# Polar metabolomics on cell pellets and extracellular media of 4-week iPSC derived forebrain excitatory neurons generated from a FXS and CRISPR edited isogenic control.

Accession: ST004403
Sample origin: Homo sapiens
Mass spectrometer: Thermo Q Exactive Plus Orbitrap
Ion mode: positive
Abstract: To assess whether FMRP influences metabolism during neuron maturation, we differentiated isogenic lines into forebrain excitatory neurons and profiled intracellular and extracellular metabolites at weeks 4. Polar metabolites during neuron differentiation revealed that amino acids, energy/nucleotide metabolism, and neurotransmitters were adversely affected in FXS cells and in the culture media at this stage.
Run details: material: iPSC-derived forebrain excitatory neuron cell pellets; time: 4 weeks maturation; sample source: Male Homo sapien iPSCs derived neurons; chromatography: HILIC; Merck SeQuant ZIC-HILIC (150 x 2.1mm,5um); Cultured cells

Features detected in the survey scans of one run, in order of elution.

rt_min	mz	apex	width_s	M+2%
9.22	81.070	6.9e4	34	-
9.22	83.050	5.9e4	24	-
9.22	192.033	5.4e4	10	-
9.24	277.139	1.0e6	19	-
9.24	292.114	1.6e5	14	-
9.24	167.082	1.2e5	130	-
9.24	545.987	9.6e4	11	-
9.24	457.926	7.0e4	14	-
9.24	174.113	5.3e4	20	-
9.24	216.123	5.3e4	17	-
9.24	188.129	5.3e4	17	-
9.24	178.036	5.2e4	22	-
9.24	288.119	5.0e4	9	-
9.24	197.092	4.9e4	14	-
9.24	174.076	4.5e4	19	-
9.24	194.154	3.9e4	9	-
9.27	283.045	6.9e5	14	-
9.27	379.936	3.0e5	19	-
9.27	422.979	1.4e5	14	-
9.27	483.183	8.6e4	23	-
9.27	424.064	8.1e4	12	-
9.27	567.969	7.1e4	7	-
9.27	150.091	6.3e4	23	-
9.27	168.102	6.1e4	40	-
9.27	439.903	5.6e4	16	-
9.27	135.117	4.8e4	21	-
9.27	200.237	4.7e4	14	-
9.27	75.064	4.4e4	17	-
9.27	503.866	4.2e4	9	-
9.29	111.056	7.6e5	78	-
9.29	502.945	2.8e5	11	-
9.29	155.082	1.6e5	156	-
9.29	524.927	1.1e5	11	-
9.29	259.129	5.9e4	9	-
9.29	192.138	5.9e4	9	-
9.29	185.129	4.6e4	10	-
9.32	481.885	2.0e5	19	-
9.32	214.107	6.4e4	22	-
9.32	145.986	5.3e4	34	-
9.32	173.165	5.1e4	29	-
9.32	225.196	4.2e4	7	-
9.34	459.903	6.4e5	14	-
9.34	190.050	1.3e5	76	-
9.34	221.077	1.2e5	16	-
9.34	519.869	9.1e4	16	-
9.34	179.049	7.7e4	32	-
9.34	122.097	7.6e4	30	-
9.34	134.081	5.4e4	29	-
9.34	116.067	5.0e4	13	-
9.34	238.180	4.6e4	27	-
9.34	121.101	4.5e4	10	-
9.36	83.061	8.9e5	23	-
9.36	256.928	8.8e4	33	-
9.36	149.064	7.1e4	26	-
9.36	373.911	6.2e4	36	-
9.36	348.070	5.2e4	20	-
9.36	212.165	4.9e4	13	-
9.36	161.092	4.5e4	17	-
9.36	248.076	4.3e4	19	-
9.39	90.092	1.0e6	6	-
9.39	268.103	1.8e5	24	-
9.39	206.104	1.7e5	30	-
9.39	300.984	1.4e5	20	-
9.39	220.133	1.1e5	53	-
9.39	181.097	9.3e4	82	-
9.39	599.836	8.0e4	11	-
9.39	165.102	7.5e4	45	-
9.39	309.973	7.3e4	21	-
9.39	316.961	6.2e4	23	-
9.39	81.034	5.8e4	10	-
9.39	290.269	5.6e4	52	-
9.39	163.087	5.3e4	14	-
9.39	149.096	4.4e4	19	-
9.41	144.982	1.1e6	13	-
9.41	416.860	1.1e6	20	-
9.41	98.985	6.0e5	16	-
9.41	155.010	2.7e5	17	-
9.41	248.088	9.7e4	11	-
9.41	329.661	9.0e4	13	-
9.41	234.185	8.1e4	32	-
9.41	240.143	7.6e4	119	-
9.41	75.094	7.2e4	33	-
9.41	150.055	6.8e4	39	-
9.41	365.207	5.9e4	45	-
9.41	113.060	5.4e4	16	-
9.41	395.877	5.2e4	7	-
9.41	215.103	5.1e4	45	-
9.41	216.123	4.7e4	20	-
9.41	209.154	4.6e4	13	-
9.43	336.894	5.5e5	23	-
9.43	140.011	4.2e5	17	-
9.43	263.124	3.2e5	16	-
9.43	433.887	1.6e5	19	-
9.43	310.087	1.3e5	36	-
9.43	476.827	8.9e4	21	-
9.43	556.793	8.3e4	19	-
9.43	196.961	8.1e4	16	-
9.43	84.064	5.3e4	13	-
9.43	228.171	4.9e4	11	-
9.43	195.113	4.4e4	21	-
